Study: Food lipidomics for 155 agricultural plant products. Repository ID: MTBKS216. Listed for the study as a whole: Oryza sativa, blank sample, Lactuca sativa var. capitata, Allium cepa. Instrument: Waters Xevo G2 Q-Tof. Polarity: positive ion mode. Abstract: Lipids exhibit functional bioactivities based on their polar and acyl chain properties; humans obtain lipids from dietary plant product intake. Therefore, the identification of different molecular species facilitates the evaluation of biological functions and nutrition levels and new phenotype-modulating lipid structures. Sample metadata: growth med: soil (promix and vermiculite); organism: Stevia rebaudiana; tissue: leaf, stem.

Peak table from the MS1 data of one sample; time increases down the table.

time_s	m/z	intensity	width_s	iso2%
580	894.542	3.8e2	8	-
580	1025.840	5.0e2	2	-
580	1034.915	3.4e2	5	-
581	423.398	8.1e2	4	-
581	129.106	5.6e2	5	-
582	691.530	3.7e2	5	-
583	747.605	1.6e3	8	-
583	1111.743	8.8e2	10	-
583	1150.965	3.7e2	4	-
583	1064.955	3.3e2	3	-
583	391.287	1.1e3	8	-
583	1046.884	1.0e3	7	-
583	1111.728	6.7e2	4	-
583	1025.821	6.2e2	6	-
583	1090.915	4.8e2	2	-
583	710.468	3.7e2	2	-
584	1048.896	9.0e2	7	-
584	713.489	7.0e2	6	-
584	1110.743	6.2e2	8	-
584	1136.944	4.1e2	9	-
584	766.733	4.1e2	7	-
584	697.483	3.3e2	3	-
584	714.507	1.0e3	4	-
584	1109.770	6.8e2	6	-
584	908.817	5.7e2	7	-
584	1235.021	5.4e2	3	-
584	1237.046	5.3e2	3	-
585	893.524	6.1e2	4	-
585	535.427	3.3e2	6	-
585	171.139	3.5e2	6	-
586	1112.733	9.7e2	7	-
586	1076.906	4.7e2	4	-
586	872.554	4.6e2	9	-
586	1042.798	3.9e2	4	-
586	1109.721	1.2e3	5	-
586	982.872	9.7e2	4	-
586	1236.011	5.5e2	7	-
586	1024.881	4.4e2	6	-
586	691.497	3.6e2	6	-
586	688.500	3.4e2	4	-
586	241.202	3.4e2	3	-
587	715.505	9.0e2	4	-
587	983.894	5.2e2	6	-
587	906.831	3.7e2	6	-
587	279.160	3.4e2	3	-
588	712.507	4.5e2	3	-
589	1064.923	5.2e2	3	-
589	716.528	6.1e2	4	-
589	906.859	4.7e2	4	-
589	190.963	5.2e2	6	-
589	1109.748	4.8e2	3	-
589	1046.904	4.3e2	2	-
589	758.574	4.3e2	5	-
589	893.508	3.9e2	2	-
589	1023.864	6.6e2	3	-
589	715.495	5.3e2	2	-
589	171.149	5.1e2	2	-
589	188.954	4.6e2	6	-
589	423.395	3.9e2	6	-
589	893.552	3.4e2	2	-
590	536.440	6.7e2	10	-
590	893.536	5.9e2	4	-
590	713.957	5.1e2	2	-
590	118.088	3.3e2	5	-
590	714.526	5.2e2	4	-
590	1061.878	4.9e2	2	-
590	717.436	4.1e2	2	-
590	933.877	5.8e2	3	-
590	392.285	5.8e2	3	-
590	697.474	4.6e2	2	-
590	149.932	1.1e3	8	-
590	169.136	5.0e2	3	-
590	397.385	3.5e2	1	-
591	690.502	1.4e3	2	-
591	170.130	9.3e2	16	-
591	1062.920	6.5e2	2	-
591	183.101	4.4e2	3	-
591	713.484	4.8e2	4	-
591	338.334	3.5e2	3	-
591	932.877	4.1e2	2	-
592	1499.422	1.3e3	2	-
592	1540.441	5.6e2	3	-
592	691.528	4.4e2	2	-
592	715.505	6.4e2	4	-
592	872.576	6.0e2	3	-
592	111.093	5.0e2	5	-
592	1023.885	4.9e2	2	-
592	870.799	5.8e2	3	-
592	167.037	3.8e2	2	-
593	190.954	7.0e2	2	-
593	1542.429	4.9e2	3	-
593	627.578	4.7e2	1	-
593	971.878	3.4e2	2	-
593	695.459	4.2e2	2	-
593	1539.431	3.6e2	4	-
593	932.860	1.0e3	8	25
593	893.528	5.1e2	3	-
593	169.133	4.3e2	1	-
593	241.199	3.6e2	2	-
593	713.499	5.3e2	2	-
593	114.092	3.1e2	2	-
594	1498.405	1.7e3	6	-
594	128.108	7.8e2	2	-
594	933.842	6.3e2	3	-
594	974.892	4.2e2	2	-
594	871.588	6.5e2	1	-
594	575.502	5.8e2	3	-
594	713.475	4.4e2	3	-
594	545.503	3.7e2	4	-
594	139.123	3.4e2	4	-
594	188.961	9.5e2	2	-
594	872.589	7.8e2	2	-
594	688.491	5.2e2	5	-
594	338.338	3.2e2	2	-
595	1503.395	1.4e3	3	-
595	846.801	1.2e3	4	-
595	147.932	1.0e3	6	-
595	716.513	9.0e2	2	-
595	149.025	8.1e2	12	-
595	933.866	6.6e2	3	-
595	691.500	6.5e2	5	-
595	959.884	5.0e2	1	-
595	894.543	6.8e2	4	-
595	1539.407	4.2e2	2	-
595	899.836	4.1e2	2	-
595	690.506	1.6e3	14	-
595	536.433	9.0e2	8	-
595	1543.426	3.3e2	3	-
596	149.021	7.3e2	2	-
596	932.875	6.0e2	2	-
596	715.484	3.7e2	3	-
596	689.476	3.2e2	4	-
596	847.817	5.3e2	2	-
596	1021.891	4.7e2	4	-
596	713.487	4.5e2	3	-
596	190.958	1.0e3	8	-
596	715.521	6.8e2	2	-
596	947.676	5.5e2	2	-
596	111.092	5.0e2	5	-
596	167.037	4.2e2	3	-
596	900.813	4.1e2	2	-
596	899.860	3.6e2	2	-
596	1540.454	3.6e2	3	-
597	1504.382	5.9e2	3	-
597	949.660	3.8e2	3	-
597	698.472	3.2e2	2	-
597	409.373	7.0e2	2	-
597	1503.423	8.8e2	3	-
597	391.283	1.3e3	5	-
597	188.959	8.5e2	4	-
597	423.389	3.6e2	1	-
597	627.571	3.5e2	3	-
597	718.537	3.3e2	2	-
598	1020.877	6.8e2	2	-
598	871.498	5.8e2	2	-
598	948.675	3.6e2	2	-
598	759.559	3.2e2	3	-
598	714.498	1.3e3	5	-
598	691.511	5.4e2	5	-
598	1502.387	1.2e3	2	-
598	950.660	4.6e2	3	-
598	279.157	3.6e2	4	-
598	392.291	3.2e2	5	-
598	958.880	1.8e3	4	29
598	537.423	4.1e2	3	-
599	932.841	4.3e2	2	-
599	125.108	3.9e2	2	-
599	171.149	3.1e2	2	-
599	1235.006	6.9e2	3	-
599	1500.424	9.2e2	3	-
599	169.136	6.3e2	5	-
599	695.456	5.4e2	2	-
599	1000.930	4.0e2	2	-
599	111.095	3.9e2	2	-
599	118.085	4.5e2	3	-
600	1498.423	4.1e2	2	-
600	894.530	3.9e2	2	-
600	1503.437	3.8e2	2	-
600	673.480	4.4e2	3	-
600	167.035	3.8e2	2	-
600	391.280	1.3e3	3	-
600	710.482	4.6e2	1	-
601	129.102	5.2e2	5	-
601	716.521	5.6e2	5	-
601	190.964	5.2e2	2	-
601	409.384	1.4e3	4	-
601	695.465	5.7e2	7	-
601	715.506	5.5e2	6	-
601	958.900	3.6e2	2	-
602	893.546	5.6e2	5	-
602	537.436	3.7e2	4	-
602	114.092	5.4e2	2	-
602	760.583	3.7e2	2	-
602	410.392	6.2e2	5	-
603	147.932	8.7e2	5	-
603	1149.857	3.6e2	1	-
603	536.442	6.9e2	2	-
603	167.033	4.2e2	2	-
603	241.199	3.3e2	4	-
603	698.483	3.3e2	2	-
603	391.285	1.4e3	5	-
603	1502.391	4.4e2	2	-
603	894.546	3.8e2	2	-
604	118.089	4.4e2	2	-
604	911.843	3.9e2	3	-
604	714.497	1.3e3	3	-
604	872.576	9.1e2	8	-
604	1165.816	5.3e2	1	-
605	190.960	6.8e2	4	-
605	691.507	6.3e2	2	-
605	688.496	5.4e2	2	-
605	1059.997	7.7e2	4	-
605	536.434	8.1e2	2	-
605	155.122	3.3e2	1	-
606	1058.994	8.9e2	3	-
606	713.487	6.0e2	5	-
606	691.521	5.7e2	2	-
606	1059.006	1.2e3	3	-
606	715.496	5.7e2	4	-
606	911.856	4.1e2	2	-
606	149.025	7.8e2	3	-
606	207.161	6.8e2	1	-
606	169.138	4.9e2	2	-
606	537.425	3.9e2	1	-
606	910.830	3.8e2	4	-
606	673.468	4.5e2	1	-
607	170.126	9.7e2	2	-
607	984.879	9.8e2	2	-
607	1167.839	4.6e2	2	-
607	575.504	4.3e2	1	-
607	985.900	9.4e2	2	-
607	712.489	9.2e2	13	-
607	688.486	4.6e2	5	-
607	241.201	3.7e2	3	-
607	715.479	3.5e2	2	-
608	391.286	1.1e3	3	-
608	696.468	5.4e2	1	-
608	719.473	4.0e2	2	-
608	984.896	1.1e3	3	-
608	188.960	8.2e2	16	-
608	710.489	3.4e2	1	-
608	392.288	4.6e2	2	-
608	114.093	3.4e2	2	-
609	536.430	9.2e2	2	-
609	129.103	4.2e2	9	-
609	873.576	3.4e2	5	-
609	149.023	1.1e3	2	-
609	695.466	6.5e2	7	-
609	894.555	4.9e2	3	-
609	714.499	1.3e3	4	-
609	893.531	4.5e2	4	-
610	714.506	1.3e3	8	-
610	784.580	3.7e2	3	-
610	1166.810	3.3e2	3	-
610	712.479	9.9e2	2	-
610	279.163	3.4e2	2	-
611	1167.317	4.6e2	2	-
611	139.122	3.7e2	2	-
611	715.516	5.5e2	2	-
611	167.034	3.7e2	2	-
611	691.524	3.4e2	2	-
612	871.572	1.2e3	14	-
612	1089.939	6.6e2	2	-
612	712.504	6.1e2	3	-
612	149.935	8.0e2	3	-
612	1050.910	4.9e2	5	-
612	697.475	4.6e2	2	-
612	872.562	4.1e2	2	-
612	716.515	6.5e2	7	-
612	241.204	4.3e2	2	-
613	391.281	1.4e3	5	-
613	170.130	1.2e3	22	-
613	758.570	5.3e2	3	-
613	536.436	9.7e2	9	-
613	167.037	3.8e2	4	-
613	710.468	4.8e2	1	-
613	691.511	4.0e2	2	-
613	279.158	4.0e2	3	-
613	688.501	3.4e2	3	-
614	1090.964	6.2e2	2	-
614	118.085	3.2e2	2	-
614	1049.902	1.7e3	5	-
614	635.572	3.9e2	3	-
614	721.486	3.4e2	2	-
614	713.496	3.2e2	2	-
614	1572.430	7.5e2	2	-
614	872.586	6.0e2	5	-
614	718.526	5.2e2	1	-
614	972.896	3.2e2	5	-
614	692.519	3.8e2	2	-
614	688.477	3.8e2	2	-
615	894.541	3.7e2	4	-
615	409.382	9.1e2	9	-
615	111.093	5.1e2	1	-
615	1577.441	8.9e2	2	-
615	782.540	4.1e2	2	-
615	935.878	3.1e2	4	-
615	794.766	7.0e2	4	-
616	1578.427	7.0e2	3	-
616	1010.917	5.7e2	3	-
616	171.149	3.7e2	2	-
616	688.488	3.6e2	2	-
616	190.958	9.1e2	5	-
616	934.884	5.3e2	4	-
616	795.783	4.7e2	3	-
617	1572.430	1.1e3	3	-
617	697.484	3.4e2	2	-
617	149.929	6.1e2	2	-
617	713.506	4.2e2	3	-
617	715.504	6.4e2	2	-
618	188.956	6.7e2	2	-
618	758.568	5.5e2	2	-
618	1167.320	3.8e2	2	-
618	690.506	1.3e3	10	-
618	872.571	7.4e2	4	-
618	1321.217	3.9e2	3	-
618	795.771	3.4e2	5	-
618	794.790	3.9e2	3	-
618	1573.425	1.4e3	2	-
618	717.444	3.7e2	2	-
619	695.465	5.5e2	3	-
619	575.508	4.4e2	6	-
619	893.544	9.3e2	2	-
619	1322.223	4.7e2	5	-
619	599.487	3.2e2	2	-
619	960.906	9.0e2	4	-
619	716.523	6.6e2	4	-
619	392.278	4.7e2	2	-
619	688.506	3.9e2	3	-
619	139.124	3.6e2	4	-
619	149.021	7.1e2	2	-
620	719.459	5.9e2	2	-
620	114.090	3.6e2	2	-
620	190.961	8.4e2	2	-
620	575.504	4.4e2	1	-
620	169.130	4.7e2	2	-
620	207.154	5.7e2	2	-
621	1575.460	6.7e2	1	-
621	188.950	4.3e2	2	-
621	715.514	4.8e2	3	-
621	1048.915	3.5e2	1	-
621	188.957	5.9e2	3	-
621	1167.334	3.4e2	5	-
621	713.508	4.2e2	2	-
621	575.521	4.0e2	1	-
622	537.453	3.3e2	2	-
622	118.087	3.2e2	3	-
622	149.024	1.0e3	25	-
622	167.029	3.6e2	2	-
623	714.505	1.0e3	2	-
623	409.379	5.0e2	2	-
623	151.123	4.0e2	3	-
623	960.903	7.9e2	5	-
623	1323.276	3.5e2	2	-
623	114.092	3.2e2	6	-
623	1321.233	3.7e2	5	-
623	894.536	3.4e2	2	-
624	688.497	5.9e2	7	-
624	692.512	4.1e2	2	-
624	961.912	5.3e2	2	-
624	715.503	4.9e2	5	-
624	960.888	8.1e2	2	-
624	712.488	9.4e2	6	-
624	536.436	6.4e2	4	-
624	691.518	4.9e2	2	-
624	129.104	4.4e2	6	-
624	688.463	3.2e2	2	-
624	199.171	3.1e2	3	-
625	167.034	4.9e2	1	-
625	198.159	4.2e2	2	-
625	712.464	3.8e2	2	-
625	170.131	7.6e2	2	-
625	927.863	4.5e2	1	-
625	1167.321	4.2e2	2	-
625	241.203	4.1e2	2	-
625	1323.248	3.6e2	2	-
626	690.508	1.4e3	12	-
626	888.867	7.5e2	2	-
626	713.494	5.8e2	2	-
626	575.504	3.4e2	5	-
626	692.522	3.1e2	4	-
626	987.919	5.3e2	3	-
627	975.707	4.4e2	3	-
627	872.593	5.8e2	3	-
627	697.480	3.6e2	4	-
627	536.435	1.0e3	4	-
627	986.913	9.0e2	3	-
627	695.463	6.4e2	4	-
627	928.870	4.7e2	1	-
628	391.290	1.1e3	3	-
628	978.718	3.9e2	2	-
628	715.524	3.6e2	2	-
628	691.496	7.0e2	3	-
628	151.121	3.2e2	4	-
628	719.468	3.1e2	3	-
628	409.379	6.7e2	4	-
628	536.429	4.8e2	3	-
628	207.159	4.0e2	3	-
628	1322.265	3.8e2	1	-
629	691.511	5.7e2	3	-
